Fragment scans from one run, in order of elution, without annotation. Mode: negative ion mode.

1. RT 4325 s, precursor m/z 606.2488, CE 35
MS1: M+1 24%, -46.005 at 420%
Mz = [588.320,565.158,564.200,562.347,554.164,546.293,544.511,528.379,510.547,487.075,484.565,474.246,453.396,447.519,427.491,402.401,270.151,269.123,268.103]
int = [54,3,24,100,4,8,5,31,10,2,8,8,5,3,6,10,9,10,2]

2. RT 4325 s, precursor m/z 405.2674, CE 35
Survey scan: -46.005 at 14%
Mz = [387.206,373.252,361.338,359.246,341.375,288.741]
int = [8,2,14,100,30,3]

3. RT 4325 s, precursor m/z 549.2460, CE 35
Mz = [531.532,514.289,505.461,503.454,489.505,468.135,440.802,420.174,386.281,373.333,370.979,369.301,354.340,327.389,326.279,307.192,306.315,305.224,288.191,272.187,254.111,179.063]
int = [55,29,100,67,16,23,38,18,24,35,23,28,16,21,17,20,70,16,41,23,18,20]

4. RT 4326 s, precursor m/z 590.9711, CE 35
Mz = [574.205,572.809,563.819,554.143,547.339,546.462,545.424,530.380,529.092,509.276,484.352,481.122,479.302,472.801,471.435,443.240,425.169,413.384,374.193,354.231,260.852,251.138]
int = [5,54,5,5,25,6,25,24,40,18,5,100,4,10,6,10,4,9,7,4,7,6]

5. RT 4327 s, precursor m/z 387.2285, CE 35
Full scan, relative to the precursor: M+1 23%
Mz = [369.282,343.324,341.130,326.374,325.280,300.310,284.248,272.274,260.201,258.250,257.312,241.070,231.143,192.113,179.057,167.126]
int = [5,68,18,6,3,19,3,6,9,100,7,7,6,5,3,4]

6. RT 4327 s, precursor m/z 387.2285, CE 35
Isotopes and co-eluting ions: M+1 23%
Mz = [370.379,369.306,344.240,343.302,342.188,326.301,325.385,301.336,300.260,272.314,260.218,259.234,258.208,242.266,241.292,231.247,222.120,215.241,192.070,190.205,189.144,167.145]
int = [11,6,34,63,3,4,4,5,26,3,9,25,100,3,6,4,45,4,5,4,15,3]

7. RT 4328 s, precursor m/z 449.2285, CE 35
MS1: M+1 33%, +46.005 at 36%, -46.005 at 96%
Mz = [431.529,430.855,417.288,405.311,403.299,373.347,371.271,345.293,298.290,289.310,286.309,280.319,273.320,263.272,241.129,226.053,225.123,145.139]
int = [5,9,100,19,2,12,2,2,2,7,3,2,2,3,71,10,3,2]

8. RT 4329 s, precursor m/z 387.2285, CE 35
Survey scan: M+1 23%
Mz = [369.390,343.271,341.178,326.371,325.340,300.266,260.271,258.295,241.203,231.229,221.107,215.214,192.065,189.224,179.081,167.158,153.101]
int = [5,59,20,9,4,12,10,100,6,5,3,5,3,17,3,2,3]

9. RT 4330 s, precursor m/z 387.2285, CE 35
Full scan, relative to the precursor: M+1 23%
Mz = [370.310,369.443,344.303,343.333,342.294,326.219,301.329,300.280,284.336,260.202,259.223,258.236,256.972,241.148,231.190,222.108,204.070,192.054,190.197,189.242,178.140,167.166]
int = [27,9,51,61,6,5,5,45,4,9,35,98,5,8,6,100,6,4,6,16,4,5]

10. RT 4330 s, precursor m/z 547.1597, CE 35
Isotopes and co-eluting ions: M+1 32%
Mz = [529.277,515.259,503.312,495.676,423.293,401.302,373.391,371.225,369.087,353.254,341.182,325.168,310.155,294.210,283.280,270.076,255.134,193.126,191.963,179.085,177.065,174.867]
int = [4,4,5,3,3,3,2,2,100,15,13,40,3,5,6,18,3,10,14,4,6,3]

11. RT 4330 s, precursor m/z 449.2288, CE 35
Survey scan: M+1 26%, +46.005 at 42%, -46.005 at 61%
Mz = [433.187,432.306,431.192,417.283,413.032,407.451,405.270,403.200,387.329,386.150,373.313,371.326,362.433,345.145,295.327,289.215,288.335,280.289,279.191,241.100,237.230,226.234]
int = [4,3,27,100,7,3,36,12,3,5,28,6,3,3,4,21,12,4,14,78,6,4]

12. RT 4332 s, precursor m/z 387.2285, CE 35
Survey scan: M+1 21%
Mz = [371.257,369.301,343.266,341.154,326.325,325.344,300.320,272.219,260.173,258.210,257.158,241.124,231.168,221.152,215.198,192.054,189.223,179.159,167.035]
int = [3,8,56,24,6,4,12,4,9,100,5,8,7,2,5,3,20,2,2]

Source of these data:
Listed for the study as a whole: Petroselinum crispum, blank sample
Mass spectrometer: LTQ-FT (Thermo Fisher Scientific)
Sample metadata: organism: Petroselinum crispum; treatment: cultivation shelf grown; tissue: root; cultivar: Paramount
Data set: LC-MS analysis of parsley
